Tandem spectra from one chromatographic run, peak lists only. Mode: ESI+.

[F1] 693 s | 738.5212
m/z,Relative
99.0851,58.4
115.0785,60.4
117.0953,100.0
175.1358,68.7
186.1264,59.8
233.1785,50.9
380.2482,58.1
389.2513,68.3
402.2613,69.6
409.2677,73.8
431.2800,81.0
433.2796,62.5
438.2880,84.0
447.2945,78.2
460.3025,85.8
460.8058,58.7
467.3111,87.5
489.3194,81.1
489.8247,48.3
491.3183,49.4
505.3331,68.5
518.3433,62.6
525.3563,50.6
547.3647,47.6
563.3780,46.2
621.4174,78.3
679.4561,52.4
720.8235,56.3
721.1614,52.7
723.4829,70.7
735.4972,99.9
735.8347,82.0
736.1641,68.9
736.4932,73.6
736.7371,75.4
736.9907,55.4

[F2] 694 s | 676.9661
m/z,Relative
87.0493,36.2
117.0949,62.7
133.0883,52.2
175.1384,44.9
388.2462,34.8
403.2530,39.4
409.2675,35.1
410.2531,33.3
439.2807,38.7
446.2864,58.8
447.2904,38.2
461.2907,29.9
468.3009,62.4
490.3161,32.8
512.3201,34.3
533.3491,78.6
534.3480,33.8
540.3577,30.8
562.3710,30.3
569.3809,39.2
570.3784,39.7
584.8746,30.4
591.3920,30.6
613.9070,30.6
674.1927,38.2
674.4491,100.0
674.7047,76.7
674.9503,49.0
675.4530,44.1
676.9617,47.3

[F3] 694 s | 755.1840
m/z,Relative
99.0843,2.7
117.0945,3.5
157.1263,2.2
175.1361,2.7
186.1273,2.1
366.2321,2.3
389.2523,2.9
395.2524,3.8
409.2685,3.0
419.2621,2.8
424.2737,3.7
438.2897,3.6
447.2938,3.9
453.2940,4.2
453.7972,2.2
467.3103,4.6
482.3158,4.7
489.3241,2.1
496.3289,3.1
505.3337,2.6
511.3362,3.7
511.8411,2.1
525.3519,2.4
540.3568,3.6
563.3762,2.6
569.3787,2.2
593.3856,2.0
621.4185,2.6
651.4285,2.3
679.4604,2.7
706.1527,3.3
706.4858,4.0
706.8160,2.7
709.4702,2.6
737.5007,2.8
755.1842,100.0

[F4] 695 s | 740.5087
m/z,Relative
99.0841,2.2
117.0947,5.0
175.1372,2.8
373.2385,2.4
375.2371,2.1
380.2490,2.3
389.2506,3.1
402.2607,4.0
409.2689,4.9
409.7737,2.3
431.2820,5.5
433.2782,3.7
438.2907,4.7
438.7899,2.3
447.2947,3.6
460.3029,3.8
460.8023,3.0
467.3105,4.5
489.3221,3.6
489.8217,2.5
491.3206,2.8
496.3304,3.4
505.3352,2.4
518.3417,2.8
518.8461,2.4
525.3525,2.7
547.3647,4.0
563.3787,3.2
576.3862,2.5
621.4199,3.2
665.4445,2.3
679.4621,3.5
723.4827,3.5
737.4990,4.9
738.5085,2.2
740.5092,100.0

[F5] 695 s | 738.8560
m/z,Relative
99.0847,40.5
117.0952,100.0
157.1246,53.4
175.1355,84.5
233.1777,68.2
375.2359,58.1
380.2500,36.8
389.2494,62.0
402.2587,58.8
409.2695,84.9
431.2813,79.8
431.7841,41.0
433.2776,78.2
438.2896,72.2
447.2935,93.1
460.3004,91.4
467.3114,62.6
489.3226,75.9
491.3192,58.9
496.3304,81.5
505.3354,67.4
518.3436,76.9
525.3539,49.8
547.3597,39.3
549.3618,53.5
563.3791,54.4
607.4038,48.4
621.4186,61.1
665.4427,41.0
679.4603,81.5
723.4864,57.2
735.4974,47.1
735.8369,59.3
736.4965,60.7
736.7389,59.4
736.9872,40.4

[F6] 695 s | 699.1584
m/z,Relative
99.0842,24.3
108.0901,21.0
115.0787,23.7
117.0951,73.5
157.1059,25.2
157.1259,36.8
175.1358,57.9
186.1275,30.1
215.1463,19.2
233.1776,25.8
313.2007,29.6
331.2131,19.5
351.2271,25.8
371.2411,22.9
380.2469,50.9
380.7471,19.7
389.2520,79.3
409.2687,75.9
438.2894,85.5
438.7914,28.7
447.2936,100.0
448.2968,18.9
467.3102,69.9
467.8137,36.2
496.3331,50.2
496.8326,23.0
505.3350,90.1
506.3386,19.0
525.3510,38.3
554.3707,31.4
554.8774,19.4
563.3775,65.5
583.3920,19.2
621.4164,81.4
679.4598,69.3
680.4667,18.8

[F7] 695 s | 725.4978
m/z,Relative
99.0850,3.6
117.0950,7.8
157.1076,3.8
175.1370,5.2
186.1263,4.6
233.1777,3.2
313.1985,3.2
371.2427,3.5
380.2498,6.5
389.2522,6.3
409.2683,7.9
409.7697,4.0
438.2892,11.1
438.7903,5.1
447.2939,8.3
467.3083,11.8
467.8112,5.9
496.3295,7.8
496.8336,4.9
505.3318,7.4
525.3505,7.1
525.8549,4.5
554.3729,5.2
554.8776,3.1
563.3760,6.3
583.3922,3.5
621.4171,8.1
679.4597,6.9
706.1512,35.3
706.4861,38.9
706.8190,24.0
707.1550,9.8
721.8305,8.5
722.1639,5.1
722.4800,3.9
725.4979,100.0

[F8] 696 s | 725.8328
m/z,Relative
87.0487,2.9
117.0946,6.2
175.1362,3.9
186.1260,3.2
233.1763,2.6
313.2022,3.1
351.2273,3.9
371.2421,2.9
380.2491,5.6
380.7492,2.2
389.2526,6.1
409.2682,7.9
409.7698,4.2
438.2905,9.9
438.7907,4.4
447.2938,8.9
448.2965,2.2
467.3086,8.6
467.8115,5.8
496.3303,9.6
496.8330,4.4
505.3347,6.1
525.3524,6.3
525.8546,3.5
554.3721,4.8
554.8745,2.4
563.3782,6.1
583.3948,2.7
621.4186,6.1
679.4604,6.7
680.4666,2.9
706.1512,23.9
706.4857,27.4
706.8207,14.9
707.1570,7.2
725.8333,100.0

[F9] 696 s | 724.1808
m/z,Relative
117.0953,21.7
157.1239,12.7
175.1360,20.6
186.1266,13.6
233.1759,11.2
313.1991,10.9
351.2261,11.6
380.2478,18.5
389.2510,21.4
409.2689,27.7
409.7698,10.4
438.2890,24.6
438.7899,13.1
447.2933,24.7
467.3108,31.8
467.8085,11.5
496.3304,27.3
496.8344,13.3
505.3338,22.7
525.3530,23.6
525.8497,10.8
554.3737,13.7
563.3782,25.3
583.3965,11.9
621.4186,26.1
679.4586,24.0
680.4615,10.3
706.1520,63.6
706.4868,70.9
706.8179,32.5
720.8279,64.2
721.1636,100.0
721.4932,57.9
721.8273,36.4
722.1658,13.2
722.2337,11.5

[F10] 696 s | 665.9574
m/z,Relative
117.0951,73.3
133.0900,39.3
157.1273,36.7
158.9699,45.3
226.9543,68.2
388.2515,41.9
410.2585,40.1
417.2653,73.1
424.2740,59.3
435.2553,37.3
439.2745,39.1
446.2836,41.7
453.2962,41.9
475.3079,82.8
482.3193,44.3
504.3321,48.3
511.3401,45.5
525.3564,37.5
526.3445,42.3
533.3528,46.3
548.3525,37.9
555.3618,38.7
562.3692,35.9
577.3707,45.9
637.4183,37.1
657.4371,36.9
663.4359,100.0
663.6936,89.6
663.9412,66.7
664.1960,52.3
664.4427,39.7
665.9556,55.7

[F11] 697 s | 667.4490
m/z,Relative
99.0858,4.8
117.0950,5.2
133.0894,4.4
158.9669,5.9
226.9543,7.1
388.2423,6.1
403.2491,4.6
405.2480,4.7
410.2612,6.9
417.2642,6.0
424.2741,5.3
438.2900,4.4
439.2822,5.0
446.2898,5.7
453.2943,5.1
468.3021,6.1
475.3075,4.4
482.3189,5.3
490.3088,6.1
490.8168,4.8
497.3234,4.7
504.8279,4.3
511.3370,4.9
512.3238,5.5
519.3289,6.3
526.3398,5.1
526.8438,4.4
548.3507,5.0
562.3683,4.6
569.3710,5.0
584.3796,5.0
591.3823,5.0
599.3910,4.3
620.4065,5.9
663.9402,5.0
667.4473,100.0

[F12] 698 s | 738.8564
m/z,Relative
117.0951,82.7
157.1259,51.0
175.1354,80.1
373.2393,64.7
375.2377,51.4
380.2485,50.7
389.2526,72.2
402.2588,76.8
409.2689,75.1
431.2803,94.1
431.7812,46.6
433.2778,73.5
438.2885,100.0
447.2925,91.7
460.3016,94.7
460.8039,50.7
467.3098,82.3
489.3224,88.6
489.8256,53.6
491.3203,64.3
496.3321,77.2
505.3355,73.6
518.3445,92.9
525.3513,61.2
547.3660,53.2
549.3619,55.8
563.3750,60.6
576.3840,47.4
607.4041,66.7
621.4203,77.7
665.4434,62.5
679.4590,81.1
723.4865,83.6
736.4897,51.0
736.7419,77.0
736.9897,68.0

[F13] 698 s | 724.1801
m/z,Relative
115.0794,28.4
117.0949,73.9
157.1245,38.8
175.1361,59.0
186.1265,34.3
233.1762,44.0
313.1993,27.9
351.2274,30.2
380.2480,65.5
389.2514,77.1
409.2686,96.1
409.7706,34.8
438.2895,91.5
438.7902,42.8
447.2930,76.4
467.3101,100.0
467.8127,39.0
496.3286,88.4
496.8320,54.3
505.3340,86.4
525.3518,69.7
525.8532,46.2
554.3727,43.5
563.3770,79.5
583.3924,36.7
621.4178,74.4
622.4216,26.0
679.4583,88.4
680.4627,32.4
706.1522,62.6
706.4883,65.4
706.8183,30.1
720.8256,57.8
721.1617,85.8
721.4928,69.7
721.8303,36.2

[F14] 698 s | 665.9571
m/z,Relative
87.0498,46.8
117.0947,62.8
133.0905,44.7
158.9667,67.1
175.1377,59.1
226.9529,100.0
233.1783,40.7
388.2449,57.1
395.2519,45.0
396.2437,38.3
432.2731,39.7
446.2901,71.3
453.2948,40.0
461.2893,42.5
468.2950,38.6
475.3066,56.2
475.8125,39.0
482.8149,38.3
504.3261,53.0
512.3311,39.7
526.3352,37.5
533.3414,40.7
540.3544,51.3
541.3516,39.3
570.3698,38.4
577.3738,43.2
591.3871,39.9
599.3926,37.9
663.4407,87.2
663.6949,74.2
663.9418,45.0
665.9536,57.1

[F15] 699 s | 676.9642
m/z,Relative
89.0646,69.4
115.0790,56.8
117.0937,89.8
133.0892,82.4
157.1257,66.3
177.1151,52.4
197.1179,53.1
233.1786,63.9
389.2473,51.8
417.2610,55.9
431.2888,48.8
432.2789,79.6
438.2817,59.3
446.2857,100.0
447.2820,67.3
467.3102,74.1
477.3026,51.8
482.3143,62.4
496.3253,85.2
504.3258,49.7
505.3274,51.5
511.3362,60.2
519.3371,54.3
525.3586,58.6
556.3607,55.5
563.3687,50.3
576.3851,57.1
621.4106,80.2
656.6978,58.6
674.7077,54.6
675.4457,59.3
676.9622,50.3

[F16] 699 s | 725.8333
m/z,Relative
99.0847,2.1
117.0952,4.3
157.1253,2.1
175.1359,3.2
186.1273,3.1
313.2001,2.5
351.2277,2.8
371.2419,2.0
380.2461,5.1
380.7485,2.0
389.2520,5.8
409.2681,7.2
409.7676,2.8
438.2891,8.6
438.7897,3.8
447.2928,7.4
467.3105,7.7
467.8120,4.4
496.3316,7.3
496.8334,3.8
505.3335,6.1
525.3517,5.9
525.8532,3.2
554.3705,3.9
554.8737,2.5
563.3766,5.2
583.3922,2.7
583.8939,1.9
621.4178,5.4
622.4229,2.0
679.4600,5.7
680.4639,2.7
706.1498,4.3
706.4847,3.6
706.8206,2.4
725.8329,100.0

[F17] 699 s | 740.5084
m/z,Relative
117.0943,3.3
157.1257,2.0
175.1367,2.4
373.2384,2.3
375.2350,2.0
380.2467,2.7
389.2500,2.8
402.2610,3.7
409.2685,3.3
431.2801,4.8
433.2771,2.9
438.2890,4.3
438.7910,2.0
447.2934,3.3
460.3007,4.4
460.8042,2.5
467.3098,4.3
489.3223,4.6
489.8249,2.1
491.3200,2.6
496.3300,3.7
505.3344,2.7
518.3427,3.0
525.3495,2.3
547.3637,2.5
549.3613,2.3
554.3717,2.0
563.3758,2.2
576.3851,2.3
607.4019,2.1
621.4181,2.5
665.4445,2.8
679.4612,3.1
723.4855,3.3
737.5013,3.9
740.5086,100.0

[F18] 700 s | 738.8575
m/z,Relative
99.0842,45.6
117.0954,68.3
157.1259,56.8
175.1350,78.3
186.1270,45.6
233.1766,46.5
373.2389,48.9
375.2358,56.8
380.2475,52.3
389.2518,75.9
402.2607,82.8
409.2679,80.3
431.2804,95.7
433.2769,74.1
438.2893,95.2
447.2919,79.5
460.3015,92.4
467.3110,100.0
489.3220,87.7
489.8242,48.6
491.3188,71.6
496.3310,62.9
496.8337,52.6
505.3323,53.9
518.3438,71.0
525.3500,57.3
547.3616,59.1
563.3752,46.3
607.3993,52.4
621.4155,76.2
665.4432,56.1
679.4586,70.8
723.4819,75.9
736.4859,42.9
736.7382,60.9
736.9925,58.5

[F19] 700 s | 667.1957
m/z,Relative
87.0485,3.7
99.0843,4.1
117.0936,3.4
175.1356,5.5
226.9530,4.4
389.2464,3.1
409.2671,3.5
425.2629,3.1
432.2724,3.2
433.2715,3.3
438.2883,3.4
446.2874,3.9
447.2873,4.7
453.2968,3.4
467.3115,3.4
468.3029,3.9
475.3095,5.2
482.3158,3.9
483.3119,3.1
496.3278,4.8
504.3261,3.2
505.3320,3.2
525.3549,3.2
526.3514,3.1
562.3671,4.0
569.8832,3.3
570.3694,3.4
577.8811,4.5
584.3940,3.6
635.4211,4.0
667.1971,100.0

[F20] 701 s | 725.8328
m/z,Relative
99.0846,1.7
117.0947,4.0
157.1079,2.1
175.1358,2.6
186.1272,2.6
233.1775,1.9
313.2000,1.8
351.2256,2.0
371.2429,2.0
380.2478,4.6
380.7497,1.8
389.2515,4.6
409.2680,6.5
409.7691,2.6
438.2881,6.8
438.7905,3.8
447.2920,6.1
448.2955,1.6
467.3100,7.6
467.8116,4.1
496.3314,5.9
496.8322,3.4
505.3345,4.9
525.3521,5.3
525.8528,3.1
554.3729,3.8
554.8741,2.6
563.3766,4.3
583.3934,2.8
612.4144,1.7
621.4191,4.7
622.4210,1.8
679.4600,5.7
680.4633,2.1
706.4855,1.6
725.8330,100.0

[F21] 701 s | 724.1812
m/z,Relative
99.0845,23.0
117.0945,58.3
157.1068,26.5
157.1258,23.6
175.1360,50.4
186.1264,35.9
215.1467,21.9
233.1767,30.6
313.2001,31.6
331.2108,23.4
351.2264,33.7
371.2418,26.7
380.2470,64.3
389.2520,70.1
409.2681,79.0
409.7700,37.1
438.2892,100.0
438.7913,46.1
447.2927,93.3
467.3102,88.8
467.8108,55.5
496.3312,84.4
496.8334,40.2
505.3348,81.9
506.3376,22.3
525.3513,71.7
525.8537,33.0
554.3735,50.2
554.8751,29.9
563.3760,64.0
583.3945,32.3
612.4153,22.0
621.4191,78.0
622.4216,25.2
679.4608,88.5
680.4623,32.8

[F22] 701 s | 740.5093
m/z,Relative
117.0952,3.6
175.1361,2.7
373.2399,2.5
380.2491,2.5
389.2507,2.7
402.2596,3.8
409.2693,3.7
431.2807,4.1
431.7836,2.1
433.2776,3.3
438.2884,4.8
447.2916,3.3
460.3018,4.5
460.8030,2.3
467.3098,4.7
467.8117,2.5
489.3219,3.9
489.8241,2.0
491.3198,2.5
496.3307,3.7
505.3359,2.8
518.3428,3.7
518.8461,2.1
525.3508,2.5
525.8535,2.1
547.3668,3.1
547.8673,2.2
549.3608,2.1
563.3773,2.6
607.4021,2.4
621.4175,2.7
665.4443,2.4
679.4634,3.0
723.4894,2.9
737.5027,4.1
740.5093,100.0

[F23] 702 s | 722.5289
m/z,Relative
99.0851,20.9
117.0948,57.9
157.1071,23.7
175.1358,39.7
186.1272,32.4
233.1770,28.0
313.2007,26.0
331.2096,20.6
342.2220,18.1
351.2262,32.6
371.2414,22.3
380.2462,56.2
380.7500,26.4
389.2516,66.3
409.2680,85.4
409.7712,35.2
429.2838,17.5
438.2891,99.0
438.7916,44.3
447.2937,78.2
467.3101,100.0
467.8116,53.5
496.3311,92.6
496.8326,39.0
505.3346,64.3
525.3516,75.5
525.8533,30.8
554.3724,53.5
554.8743,26.8
563.3762,63.1
583.3932,36.0
612.4167,18.7
621.4178,65.5
622.4216,25.7
679.4596,78.6
680.4650,24.2

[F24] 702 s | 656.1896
m/z,Relative
117.0931,3.7
133.0892,3.8
345.2050,2.8
359.2273,2.5
373.2365,2.6
395.2536,2.6
402.2580,3.0
409.2674,2.6
417.2664,2.9
419.2637,2.8
424.2713,3.6
431.2798,2.5
439.7809,2.5
446.2929,2.9
447.2943,2.5
453.2926,2.3
461.2880,2.6
468.2961,3.5
475.3048,3.9
482.3163,3.6
489.3201,2.4
490.3168,4.2
504.3321,3.1
519.3359,2.9
526.3386,3.2
540.3474,2.5
554.3725,2.6
555.3634,5.5
562.3727,3.3
563.3757,2.5
569.3770,4.1
576.3802,2.3
613.4049,2.7
652.6813,2.3
653.1934,2.5
656.1906,100.0

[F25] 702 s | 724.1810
m/z,Relative
99.0846,22.8
117.0948,65.4
157.1072,24.5
157.1242,29.0
175.1353,54.8
186.1276,35.1
215.1485,21.6
233.1771,30.8
313.2009,28.1
331.2104,23.4
351.2268,31.6
371.2422,30.1
380.2460,58.3
380.7503,21.7
389.2522,67.4
409.2683,89.2
409.7695,35.6
438.2891,97.5
438.7903,48.2
447.2944,93.7
467.3090,100.0
467.8109,48.4
496.3303,91.0
496.8338,44.8
505.3359,79.7
525.3511,66.9
525.8547,40.0
554.3718,51.5
554.8750,27.3
563.3760,69.6
583.3932,39.4
612.4159,22.9
621.4182,79.9
622.4207,26.9
679.4602,90.4
680.4650,32.2

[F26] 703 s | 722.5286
m/z,Relative
99.0847,19.6
117.0945,55.5
157.1064,23.4
157.1251,23.1
175.1361,42.9
186.1269,32.7
233.1763,25.0
313.2001,28.6
351.2274,31.1
371.2426,27.7
380.2473,60.8
380.7486,22.7
389.2526,65.2
409.2687,88.4
409.7701,41.5
429.2845,19.1
438.2892,95.5
438.7912,47.4
447.2941,81.6
467.3098,100.0
467.8134,46.4
496.3307,90.8
496.8330,47.8
505.3341,64.8
525.3527,63.5
525.8537,39.7
554.3733,55.6
554.8741,24.8
563.3751,62.0
583.3934,34.5
583.8945,21.5
612.4141,23.3
621.4171,70.6
622.4223,22.4
679.4594,77.7
680.4636,30.9

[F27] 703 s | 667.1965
m/z,Relative
117.0959,4.7
133.0900,6.3
166.0921,2.9
175.1372,3.0
226.9540,7.4
380.2448,4.9
388.2473,3.0
389.2424,3.4
393.2109,3.5
409.2669,4.7
411.2470,2.8
438.2903,5.0
447.2876,2.9
453.2992,3.5
460.3009,3.9
467.3081,5.7
475.3032,3.5
476.3020,3.0
489.3250,2.8
496.3276,6.4
505.3187,3.5
518.3436,3.3
525.3577,3.8
525.8503,4.3
527.3337,2.9
554.3747,5.1
563.3690,4.1
625.3807,3.5
667.1959,100.0

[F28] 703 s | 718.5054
m/z,Relative
99.0846,27.3
117.0951,77.8
157.1070,32.3
157.1247,39.4
175.1360,68.0
186.1268,43.8
233.1761,40.7
313.1997,33.6
331.2106,28.8
351.2258,31.5
371.2412,36.4
380.2472,57.0
389.2518,85.2
409.2686,77.8
409.7694,21.5
438.2883,89.4
438.7912,36.3
447.2944,100.0
448.2976,22.6
467.3095,83.8
467.8125,26.8
496.3319,84.1
496.8340,33.6
505.3343,98.3
525.3511,60.2
525.8549,25.8
554.3734,49.4
554.8776,22.4
563.3766,68.3
583.3921,26.9
612.4142,22.7
621.4172,71.2
622.4194,23.1
679.4615,70.1
714.9749,41.7
715.2292,27.5

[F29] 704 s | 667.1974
m/z,Relative
87.0484,4.3
117.0949,4.2
226.9555,5.7
366.2318,3.1
373.2401,3.7
380.2506,3.5
389.2489,3.3
393.2094,4.6
395.2477,3.0
409.2733,4.2
409.7722,3.5
438.2914,4.6
447.2933,4.4
460.3013,3.9
467.3078,5.6
467.8096,3.9
469.2906,3.5
489.3221,3.5
496.3307,4.5
518.3423,3.8
525.3530,5.5
554.3750,3.1
563.3720,3.8
576.3783,3.7
583.3951,3.9
585.3800,3.7
625.3762,3.3
667.1967,100.0

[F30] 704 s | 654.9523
m/z,Relative
89.0637,89.0
117.0937,67.3
373.2390,71.8
388.2430,80.0
402.2568,77.1
409.2693,99.6
424.2755,88.2
431.2803,66.6
431.7837,74.7
446.2845,80.0
447.2851,84.9
461.3079,69.4
475.3018,79.2
482.3156,100.0
489.3211,87.4
490.8279,72.7
496.3279,95.1
497.3272,68.6
504.3306,75.9
505.3206,71.4
511.3361,84.1
518.3465,84.9
519.3389,73.5
526.3446,67.3
540.3581,82.0
540.8595,77.1
563.3595,79.6
569.3799,73.9
584.3972,73.0
599.3822,74.3
606.3923,73.0
652.4387,72.7
652.6876,84.1

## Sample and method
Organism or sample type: Mus musculus
MS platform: impact
Study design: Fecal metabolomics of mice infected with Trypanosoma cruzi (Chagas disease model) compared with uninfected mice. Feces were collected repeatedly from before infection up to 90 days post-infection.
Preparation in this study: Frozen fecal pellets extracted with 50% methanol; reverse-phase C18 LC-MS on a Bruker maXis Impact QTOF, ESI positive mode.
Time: day 90 post-infection
Material: feces
Extract: 50% methanol
Treatment: Trypanosoma cruzi infection (CL+Luc)
Infection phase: post
Method: LC-MS C18 positive ESI, maXis Impact
Health: Chagas disease (infected)
Latitude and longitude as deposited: 32.84 N, 117.26 W
